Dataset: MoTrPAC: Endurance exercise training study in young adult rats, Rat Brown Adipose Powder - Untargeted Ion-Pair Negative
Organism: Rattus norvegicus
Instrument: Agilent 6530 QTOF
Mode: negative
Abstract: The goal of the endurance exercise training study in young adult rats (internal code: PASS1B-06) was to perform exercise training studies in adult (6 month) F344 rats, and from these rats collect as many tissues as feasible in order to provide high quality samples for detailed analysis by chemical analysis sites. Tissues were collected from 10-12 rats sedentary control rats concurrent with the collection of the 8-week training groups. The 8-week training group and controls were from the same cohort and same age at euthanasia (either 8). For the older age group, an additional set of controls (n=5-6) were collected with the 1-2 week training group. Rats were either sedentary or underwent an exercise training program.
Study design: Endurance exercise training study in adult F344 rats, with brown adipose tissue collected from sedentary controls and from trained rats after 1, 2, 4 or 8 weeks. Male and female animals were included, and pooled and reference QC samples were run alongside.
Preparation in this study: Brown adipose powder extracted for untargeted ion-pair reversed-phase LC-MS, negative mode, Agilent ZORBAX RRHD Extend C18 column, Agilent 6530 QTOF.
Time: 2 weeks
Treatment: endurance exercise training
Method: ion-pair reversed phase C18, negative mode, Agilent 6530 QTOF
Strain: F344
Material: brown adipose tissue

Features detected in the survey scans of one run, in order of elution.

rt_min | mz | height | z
13.52 | 715.038 | 6.7e3 | 1
13.52 | 727.034 | 5.9e3 | -
13.52 | 693.036 | 5.1e3 | -
13.52 | 745.036 | 5.0e3 | 1
13.52 | 707.037 | 4.9e3 | -
13.52 | 685.030 | 4.5e3 | -
13.52 | 551.015 | 4.5e3 | -
13.52 | 775.049 | 3.8e3 | -
13.52 | 616.030 | 3.6e3 | -
13.52 | 684.041 | 3.6e3 | -
13.52 | 835.050 | 3.3e3 | 1
13.52 | 839.052 | 3.2e3 | -
13.52 | 668.033 | 2.9e3 | -
13.52 | 499.010 | 2.8e3 | -
13.52 | 863.056 | 2.7e3 | -
13.52 | 453.002 | 2.4e3 | -
13.52 | 768.049 | 2.4e3 | -
13.54 | 631.027 | 5.9e3 | -
13.54 | 719.036 | 5.2e3 | -
13.54 | 751.041 | 4.7e3 | 1
13.54 | 803.052 | 4.5e3 | -
13.54 | 811.058 | 3.8e3 | -
13.54 | 676.038 | 3.3e3 | -
13.54 | 724.048 | 3.3e3 | -
13.54 | 861.058 | 3.3e3 | -
13.54 | 843.054 | 2.9e3 | -
13.54 | 714.035 | 2.9e3 | -
13.54 | 772.050 | 2.4e3 | -
13.54 | 430.998 | 2.2e3 | -
13.55 | 464.302 | 5.5e3 | 1
13.55 | 527.297 | 4.4e3 | -
13.55 | 760.048 | 3.3e3 | -
13.55 | 702.041 | 3.3e3 | -
13.55 | 497.009 | 3.3e3 | -
13.55 | 706.044 | 3.2e3 | -
13.55 | 556.016 | 2.7e3 | -
13.55 | 792.054 | 2.5e3 | -
13.55 | 816.052 | 2.4e3 | -
13.55 | 416.277 | 2.3e3 | -
13.57 | 711.038 | 6.1e3 | -
13.57 | 725.038 | 5.4e3 | -
13.57 | 721.039 | 5.0e3 | 1
13.57 | 779.047 | 4.9e3 | -
13.57 | 687.024 | 4.7e3 | -
13.57 | 769.045 | 4.5e3 | 1
13.57 | 761.043 | 4.5e3 | 1
13.57 | 783.053 | 4.2e3 | 1
13.57 | 793.047 | 4.1e3 | 1
13.57 | 809.044 | 4.1e3 | 1
13.57 | 821.045 | 3.9e3 | 1
13.57 | 825.055 | 3.4e3 | -
13.57 | 674.044 | 3.4e3 | -
13.57 | 596.028 | 3.1e3 | -
13.57 | 728.039 | 3.1e3 | -
13.57 | 790.052 | 2.4e3 | -
13.57 | 855.062 | 2.3e3 | -
13.59 | 733.036 | 5.7e3 | -
13.59 | 669.027 | 5.3e3 | -
13.59 | 447.135 | 5.1e3 | -
13.59 | 659.027 | 4.7e3 | -
13.59 | 787.048 | 4.6e3 | -
13.59 | 673.030 | 4.4e3 | -
13.59 | 692.043 | 3.2e3 | -
13.59 | 469.005 | 2.8e3 | -
13.59 | 738.051 | 2.8e3 | -
13.59 | 457.009 | 2.7e3 | -
13.59 | 754.054 | 2.5e3 | -
13.59 | 782.056 | 2.5e3 | -
13.59 | 800.057 | 2.3e3 | -
13.59 | 592.042 | 2.2e3 | -
13.59 | 824.056 | 2.2e3 | -
13.60 | 739.040 | 5.6e3 | 1
13.60 | 777.041 | 4.5e3 | -
13.60 | 623.017 | 4.3e3 | 1
13.60 | 535.011 | 3.7e3 | -
13.60 | 688.040 | 3.4e3 | -
13.60 | 676.043 | 3.3e3 | -
13.60 | 700.037 | 3.0e3 | -
13.60 | 798.060 | 2.4e3 | -
13.60 | 610.024 | 2.4e3 | -
13.62 | 681.028 | 6.0e3 | -
13.62 | 701.036 | 5.5e3 | -
13.62 | 742.048 | 3.4e3 | -
13.62 | 650.032 | 3.3e3 | -
13.62 | 833.054 | 3.1e3 | 1
13.62 | 712.042 | 2.9e3 | -
13.62 | 736.047 | 2.9e3 | -
13.62 | 784.052 | 2.8e3 | -
13.62 | 774.047 | 2.8e3 | -
13.62 | 642.044 | 2.8e3 | -
13.62 | 806.056 | 2.7e3 | -
13.62 | 714.045 | 2.4e3 | -
13.62 | 594.029 | 2.4e3 | -
13.62 | 604.026 | 2.4e3 | -
13.62 | 818.067 | 2.3e3 | -
13.64 | 996.741 | 9.7e3 | -
13.64 | 473.268 | 4.8e3 | -
13.64 | 657.027 | 4.5e3 | -
13.64 | 445.199 | 4.4e3 | -
13.64 | 621.019 | 3.9e3 | -
